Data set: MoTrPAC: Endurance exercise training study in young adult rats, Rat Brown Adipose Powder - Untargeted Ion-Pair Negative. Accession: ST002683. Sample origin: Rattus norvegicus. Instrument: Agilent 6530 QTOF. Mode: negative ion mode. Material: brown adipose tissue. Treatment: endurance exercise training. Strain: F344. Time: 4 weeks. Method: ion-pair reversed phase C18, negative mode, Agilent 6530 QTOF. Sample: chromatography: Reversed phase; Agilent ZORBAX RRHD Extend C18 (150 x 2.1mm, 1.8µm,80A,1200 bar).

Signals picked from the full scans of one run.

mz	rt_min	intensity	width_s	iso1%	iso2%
1061.093	6.27	7.0e4	6	31	11
1039.110	6.27	1.2e4	4	31	-
259.023	6.29	2.6e5	7	8	2
801.064	6.29	9.3e4	5	23	8
541.034	6.29	5.1e4	6	14	5
356.999	6.29	4.0e4	6	9	-
96.970	6.29	2.8e4	6	-	-
639.011	6.29	2.2e4	8	17	-
1083.074	6.29	2.0e4	5	29	11
823.046	6.29	1.4e4	6	21	9
817.031	6.29	1.3e4	6	28	11
921.022	6.29	1.2e4	7	25	9
307.035	6.44	1.5e4	11	12	-
371.036	6.47	2.6e4	15	14	-
89.025	6.47	2.3e4	16	-	-
201.038	6.47	1.8e4	7	7	-
234.976	6.47	1.4e4	18	11	-
289.033	6.57	1.5e4	7	13	-
489.042	6.57	1.2e4	6	-	-
549.064	6.59	1.8e4	6	13	-
259.023	6.60	1.7e5	12	7	-
519.053	6.60	1.7e5	6	14	5
541.035	6.60	4.5e4	6	14	9
525.073	6.60	4.4e4	6	9	6
96.970	6.60	4.3e4	8	-	-
358.948	6.60	3.3e4	8	19	8
265.043	6.60	2.4e4	7	-	-
356.999	6.60	2.2e4	10	10	-
801.064	6.60	1.8e4	6	22	10
281.005	6.60	1.4e4	7	-	-
547.054	6.60	1.3e4	6	-	-
639.011	6.60	1.2e4	7	-	-
316.980	6.60	1.2e4	13	-	-
378.981	6.62	2.0e4	11	15	-
203.083	6.64	4.8e4	6	13	24
485.094	6.64	1.8e4	6	23	32
116.929	6.65	1.8e4	13	13	-
509.085	6.65	1.2e4	5	-	-
249.055	6.65	1.2e4	5	-	-
217.003	6.67	2.2e4	14	-	-
341.025	6.69	1.8e4	14	13	-
453.018	6.70	3.2e4	5	15	-
713.048	6.72	1.2e4	5	20	-
431.037	6.74	1.7e5	6	11	4
625.032	6.74	3.9e4	6	17	8
462.977	6.74	2.0e4	8	12	-
819.028	6.74	1.3e4	5	-	-
268.978	6.74	1.2e4	8	-	-
343.021	6.75	1.0e6	6	7	3
171.007	6.75	5.1e5	6	4	2
537.016	6.75	1.2e5	6	10	4
78.960	6.75	7.0e4	6	-	-
709.030	6.75	5.2e4	5	17	7
515.034	6.75	3.2e4	5	-	-
270.932	6.75	2.8e4	10	14	-
797.046	6.75	2.1e4	5	17	9
731.012	6.75	2.1e4	6	15	-
472.063	6.75	1.9e4	5	16	-
440.990	6.75	1.8e4	6	9	7
253.010	6.75	1.8e4	9	-	-
552.983	6.75	1.7e4	7	13	-
991.040	6.75	1.6e4	6	24	11
897.008	6.75	1.4e4	5	21	-
1091.004	6.75	1.4e4	5	42	20
724.995	6.75	1.3e4	5	-	-
398.940	6.75	1.3e4	7	-	-
570.954	6.75	1.2e4	6	15	-
286.947	6.75	1.2e4	5	10	50
365.002	6.77	1.1e5	7	7	3
903.025	6.77	2.5e4	5	18	10
558.999	6.77	1.7e4	7	14	-
386.985	6.77	1.4e4	8	10	-
330.974	6.80	1.6e4	5	10	48
485.016	6.80	1.4e4	5	-	-
297.036	6.82	6.7e4	4	9	-
417.049	6.82	1.8e4	4	13	-
423.065	6.82	1.7e4	4	-	-
491.032	6.82	1.2e4	5	-	-
103.041	6.84	4.0e4	4	6	-
229.069	6.84	2.9e4	3	12	-
263.007	6.84	1.7e4	4	-	-
367.054	6.84	1.4e4	4	-	-
478.014	6.89	2.3e5	7	-	-
387.939	6.89	3.2e4	4	13	-
385.941	6.89	3.0e4	4	-	-
80.904	6.89	2.4e4	4	-	-
78.907	6.89	1.7e4	4	-	-
306.028	6.90	1.9e6	4	13	5
635.041	6.90	3.8e5	4	27	13
613.063	6.90	3.5e5	4	26	14
272.045	6.90	5.3e4	4	-	-
651.005	6.90	5.1e4	4	26	16
964.053	6.90	3.9e4	5	41	25
607.036	6.90	3.4e4	4	24	11
958.038	6.90	3.2e4	4	44	26
733.001	6.90	2.0e4	4	28	20
361.939	6.90	1.4e4	4	19	45
976.007	6.90	1.3e4	4	42	55
657.019	6.92	3.7e4	4	27	15
668.973	6.92	2.2e4	4	36	52
474.028	6.92	1.9e4	3	-	-
329.009	6.92	1.7e4	5	-	-
409.995	6.92	1.5e4	6	18	-
116.929	7.05	1.8e4	13	-	-
141.017	7.07	1.9e4	12	-	-
299.006	7.07	1.7e4	14	-	-
61.989	7.10	1.4e4	14	-	-
146.966	7.12	2.3e4	11	-	-
130.944	7.12	1.8e4	13	-	-
381.009	7.12	1.4e4	12	-	-
423.000	7.12	1.3e4	11	13	-
834.115	7.18	1.9e4	9	32	10
662.103	7.20	1.3e6	8	27	6
540.055	7.20	7.4e5	8	19	4
993.657	7.20	2.3e5	7	82	-
662.604	7.20	6.5e4	8	-	-
932.633	7.20	2.1e4	7	66	-
601.078	7.20	2.0e4	7	53	-
760.078	7.23	8.8e4	10	28	12
1004.647	7.23	3.2e4	8	77	-
725.097	7.23	3.0e4	11	-	-
762.028	7.23	2.4e4	10	40	15
744.105	7.25	4.8e4	10	29	8
684.084	7.25	4.3e4	10	25	8
562.036	7.25	2.1e4	10	26	-
612.069	7.25	1.7e4	10	50	-
644.039	7.27	1.7e4	6	23	-
747.080	7.27	1.6e4	7	29	10
146.967	7.32	3.4e4	14	-	-
322.045	7.35	2.8e4	8	11	-
980.017	7.38	4.2e5	4	23	5
982.991	7.38	2.2e5	4	20	4
1051.947	7.38	5.4e4	4	30	-
1037.931	7.38	3.5e4	4	32	-
955.971	7.38	2.4e4	4	23	41
422.999	7.42	1.2e4	16	-	-
116.929	7.43	2.0e4	32	-	-
229.013	7.53	1.9e4	8	-	-
87.010	7.53	1.6e4	10	5	-
350.110	7.53	1.2e4	7	-	-
214.182	7.67	1.7e4	21	20	-
422.999	7.67	1.7e4	14	14	-
59.015	7.67	1.4e4	17	-	-
381.010	7.68	1.9e4	15	14	-
146.967	7.70	3.3e4	29	-	-
141.018	7.70	2.7e4	14	-	-
234.976	7.70	1.7e4	17	13	44
378.099	7.70	1.3e4	5	18	-
217.004	7.72	4.2e4	35	7	3
303.033	7.72	3.6e4	6	14	-
130.945	7.72	2.4e4	28	-	-
299.007	7.72	2.3e4	16	-	-
340.996	7.72	1.4e4	13	-	-
305.025	7.72	1.3e4	13	-	-
325.016	7.73	3.0e4	7	13	-
96.970	7.82	1.4e4	8	-	-
493.026	7.88	2.4e4	5	18	-
323.029	7.90	2.6e5	7	11	3
647.065	7.90	8.2e4	5	23	9
408.007	7.90	3.9e4	7	13	-
345.011	7.90	2.4e4	7	13	-
669.046	7.90	1.8e4	5	21	6
671.075	7.98	1.5e4	7	24	-
347.040	8.03	2.9e5	8	12	2
695.086	8.03	1.1e5	7	26	8
710.097	8.03	9.7e4	7	26	7
1058.143	8.03	2.6e4	7	45	12
432.017	8.03	2.5e4	9	12	3
717.068	8.03	1.6e4	7	28	-
1043.133	8.03	1.5e4	6	36	15
410.035	8.03	1.4e4	8	17	-
362.050	8.07	1.2e5	8	14	3
725.108	8.07	2.2e4	7	31	-
732.079	8.07	1.8e4	7	24	-
1073.154	8.07	1.5e4	7	-	-
447.028	8.07	1.3e4	9	11	-
1080.126	8.07	1.3e4	7	57	-
346.056	8.53	1.2e6	8	13	3
693.120	8.53	9.6e5	6	26	6
1062.163	8.53	9.3e4	6	38	11
715.101	8.53	8.7e4	8	27	7
428.059	8.53	5.5e4	8	16	4
409.051	8.53	4.6e4	8	16	4
1084.146	8.53	2.2e4	8	46	16
708.137	8.53	1.8e4	5	-	-
444.030	8.53	1.5e4	9	16	-
361.074	8.53	1.4e4	7	-	-
1078.133	8.53	1.2e4	7	49	22
1040.182	8.55	3.2e5	6	38	11
431.034	8.55	8.0e4	9	14	3
445.981	8.55	7.2e4	7	27	8
565.166	8.55	6.8e4	6	24	6
218.103	8.55	4.5e4	6	13	-
61.989	8.55	3.1e4	47	-	-
281.099	8.55	2.9e4	6	13	-
437.214	8.55	1.4e4	5	27	-
318.028	8.57	2.2e4	7	29	9
303.081	8.57	1.6e4	7	13	-
800.079	8.58	1.3e4	10	32	10
309.113	8.65	2.8e4	5	18	6
146.966	8.98	2.1e4	27	-	-
649.095	9.05	1.6e4	8	26	21
611.146	9.06	1.3e6	7	27	14
633.128	9.06	1.3e5	7	27	14
655.109	9.08	2.2e4	8	23	15
554.124	9.11	2.7e4	4	25	11
822.180	9.13	3.0e4	3	-	-
485.102	9.13	1.2e4	5	21	12
1098.135	9.15	1.2e4	3	-	-
1036.162	9.20	1.6e4	9	29	10
632.101	9.21	8.7e5	9	17	4
843.137	9.21	6.3e5	9	22	6
421.065	9.21	6.2e5	9	12	3
1054.172	9.21	3.7e5	9	27	7
501.031	9.21	1.6e5	9	11	3
289.995	9.21	1.2e5	9	6	-
1159.690	9.21	9.8e4	8	31	6
948.655	9.21	9.6e4	8	23	3
1054.674	9.21	6.4e4	8	160	-
1160.191	9.21	6.2e4	8	16	-
614.090	9.21	5.2e4	8	17	5
949.156	9.21	5.1e4	8	16	2
825.125	9.21	4.5e4	9	23	6
96.970	9.21	3.9e4	10	-	-
712.066	9.21	3.7e4	9	19	7
176.936	9.21	2.6e4	9	-	-
1195.197	9.21	1.9e4	6	16	-
1194.863	9.21	1.8e4	6	35	-
403.054	9.21	1.7e4	9	14	-
1195.530	9.21	1.2e4	6	8	-
1124.518	9.21	1.2e4	6	29	-
210.029	9.23	1.4e5	10	6	1
78.959	9.23	1.1e5	10	-	-
192.018	9.23	2.1e4	10	6	-
1170.681	9.26	2.1e4	6	30	6
1076.153	9.28	7.0e4	5	29	9
1065.162	9.28	2.1e4	6	29	5
959.645	9.28	2.0e4	6	20	-
1171.182	9.28	1.3e4	6	23	-
1065.665	9.28	1.1e4	6	16	-
865.117	9.30	7.2e4	6	21	6
654.082	9.30	4.7e4	7	17	5
443.046	9.30	2.5e4	7	15	3
1098.134	9.30	1.9e4	5	27	7
887.099	9.31	1.4e4	5	25	-
613.140	9.33	1.3e5	5	26	7
604.070	9.35	6.3e4	5	20	-
815.105	9.35	1.3e4	5	22	-
798.065	9.36	1.9e4	6	27	8
565.048	9.38	3.7e5	7	17	5
587.029	9.38	2.2e4	7	23	6
133.014	9.38	1.8e4	6	-	-
606.075	9.41	1.0e6	7	21	6
1172.128	9.41	3.8e4	5	37	15
1194.110	9.41	1.5e4	6	45	15
628.056	9.43	6.6e4	6	24	6
839.091	9.43	2.9e4	7	29	8
713.033	9.45	1.1e4	7	24	8
535.037	9.46	1.5e4	6	18	-
982.992	9.50	3.9e5	4	20	3
980.016	9.50	1.8e5	4	23	5
146.966	9.53	2.0e4	20	-	-
588.075	9.55	4.9e4	6	21	-
618.086	9.60	1.4e4	6	23	7
558.065	9.66	4.7e5	6	18	5
643.042	9.66	3.8e4	6	18	5
1117.135	9.66	3.3e4	5	32	12
1139.117	9.66	2.6e4	5	35	13
580.046	9.66	2.4e4	6	20	-
665.066	9.66	2.2e4	6	25	12
665.023	9.66	1.4e4	7	24	-
791.082	9.66	1.4e4	6	22	8
442.017	9.73	1.7e4	6	-	-
742.069	9.80	1.1e5	5	25	7
357.090	9.80	5.4e4	5	16	7
840.036	9.81	5.1e4	5	30	12
455.058	9.81	1.5e4	5	18	10
938.003	9.81	1.4e4	4	24	14
96.961	9.83	2.2e4	6	-	-
882.036	9.85	2.5e4	4	29	-
762.086	9.86	8.2e4	4	25	12
784.068	9.86	4.6e4	4	29	12
194.928	9.86	1.2e4	6	-	-
664.119	9.88	1.3e6	6	27	6
686.100	9.88	5.9e4	5	26	7
1004.113	9.90	2.3e4	5	37	8
1091.147	9.91	1.2e5	4	41	12
338.989	9.91	3.8e4	6	7	4
1113.128	9.91	3.2e4	5	39	13
523.990	9.91	2.1e4	5	18	9
572.080	9.93	6.6e4	5	21	5
766.019	9.93	6.4e4	6	24	7
788.000	9.93	1.5e4	6	20	8
1193.047	9.93	1.4e4	5	32	12
542.070	9.93	1.3e4	6	23	-
426.023	9.95	8.9e5	6	14	3
853.053	9.95	3.2e5	6	24	6
875.034	9.95	7.6e4	6	28	8
511.000	9.95	6.1e4	7	14	5
448.005	9.95	3.8e4	7	13	4
897.016	9.96	1.9e4	6	24	9
532.982	9.96	1.4e4	8	13	-
191.020	10.03	1.9e4	7	9	-
662.157	10.08	3.8e4	6	26	17
303.083	10.43	2.3e4	5	15	-
464.098	10.46	1.5e4	5	25	11
146.966	10.53	2.4e4	34	-	-
408.130	10.56	2.5e5	6	23	-
345.134	10.56	1.1e5	6	24	3
691.276	10.56	8.6e4	4	44	9
61.989	10.56	4.3e4	7	-	-
445.060	10.56	4.1e4	6	32	9
430.112	10.56	3.0e4	6	22	-
427.137	10.56	1.5e4	6	30	-
515.089	10.56	1.2e4	6	30	-
410.144	10.61	1.3e4	5	22	-
601.009	10.64	6.5e4	6	17	7
622.991	10.64	2.2e4	5	20	5
707.968	10.64	1.6e4	5	25	8
685.986	10.64	1.6e4	5	15	6
579.027	10.66	2.8e5	6	19	5
1181.042	10.66	1.1e4	5	40	15
686.142	10.68	1.0e5	6	26	11
708.123	10.68	1.3e4	6	28	-
784.151	10.73	3.8e5	4	33	8
806.132	10.73	4.7e4	4	36	9
891.110	10.73	1.9e4	5	34	10
991.210	10.74	3.6e4	4	41	20
869.127	10.74	2.0e4	5	29	11
504.960	10.81	1.9e4	6	-	-
482.977	10.83	8.7e4	6	11	4
418.124	10.83	1.3e4	5	24	-
983.023	10.84	2.1e4	6	-	-
1050.930	10.93	5.1e4	8	26	10
603.956	10.94	3.1e4	8	17	-
505.989	10.96	2.5e6	11	12	3
1012.985	10.96	8.0e5	10	29	9
1034.966	11.03	9.6e4	17	27	-
1065.897	11.09	1.2e5	10	31	11
527.970	11.09	7.7e4	21	15	-
558.900	11.13	4.4e4	11	19	6
590.927	11.13	2.1e4	11	21	-
621.897	11.14	2.6e4	11	20	-
1056.948	11.14	2.1e4	13	27	13
1087.878	11.16	1.6e4	9	34	12
612.948	11.21	1.8e4	12	18	4
61.989	11.24	8.9e5	9	-	-
124.984	11.24	2.7e5	10	-	-
130.944	11.24	3.5e4	12	16	-
132.924	11.24	1.2e4	12	-	-
326.194	11.26	3.8e5	11	14	3
1124.087	11.29	2.1e4	7	47	22
1071.176	11.31	2.6e5	6	42	21
1093.157	11.33	7.6e4	6	43	18
535.085	11.33	5.1e4	6	42	-
1115.139	11.33	2.7e4	6	47	19
1137.120	11.33	1.2e4	6	38	21
59.014	11.36	1.3e4	9	-	-
766.107	11.38	1.2e6	6	27	10
788.088	11.39	1.9e5	6	27	10
873.065	11.39	3.1e4	7	28	13
810.069	11.39	2.7e4	7	27	11
895.046	11.41	2.0e4	8	31	12
808.118	11.51	1.2e5	6	29	-
830.100	11.51	2.7e4	6	32	13
372.215	11.54	1.4e4	7	22	5
982.991	11.56	2.7e5	4	20	4
980.016	11.56	1.2e5	4	22	5
212.979	11.69	1.5e4	5	-	-
399.323	11.82	2.1e4	8	26	-
402.298	11.84	2.6e4	8	24	5
217.004	12.14	1.3e4	14	12	-
225.927	12.16	2.3e4	21	-	-
836.150	12.17	1.7e4	6	26	11
414.261	12.47	1.2e4	6	25	-
356.171	13.19	2.8e4	5	19	-
293.176	13.19	2.3e4	5	24	-
982.992	13.44	4.8e5	3	21	4
980.017	13.44	2.0e5	3	23	-
514.284	13.45	2.9e4	5	26	10
473.218	13.49	3.4e4	5	30	-
558.328	13.49	1.9e4	5	33	-
542.333	13.65	5.3e4	5	30	-
448.175	13.65	1.4e4	4	-	-
540.362	13.65	1.2e4	5	-	-
277.181	13.69	6.8e4	5	18	-
542.334	13.79	9.1e5	5	32	7
539.359	13.79	5.3e5	5	33	8
1019.703	13.79	1.2e4	4	60	-
656.831	13.82	1.5e4	70	-	-
571.854	13.85	1.7e4	66	-	-
826.786	13.85	1.3e4	60	-	-
401.899	13.87	1.3e4	92	-	-
287.121	13.89	1.3e4	5	-	-
492.256	13.90	1.2e4	5	28	-
59.014	13.92	2.8e4	7	-	-
367.212	13.92	2.3e4	4	21	-
468.257	13.97	1.4e4	6	28	-
146.966	13.99	3.3e4	89	-	-
411.250	13.99	1.4e4	3	-	-
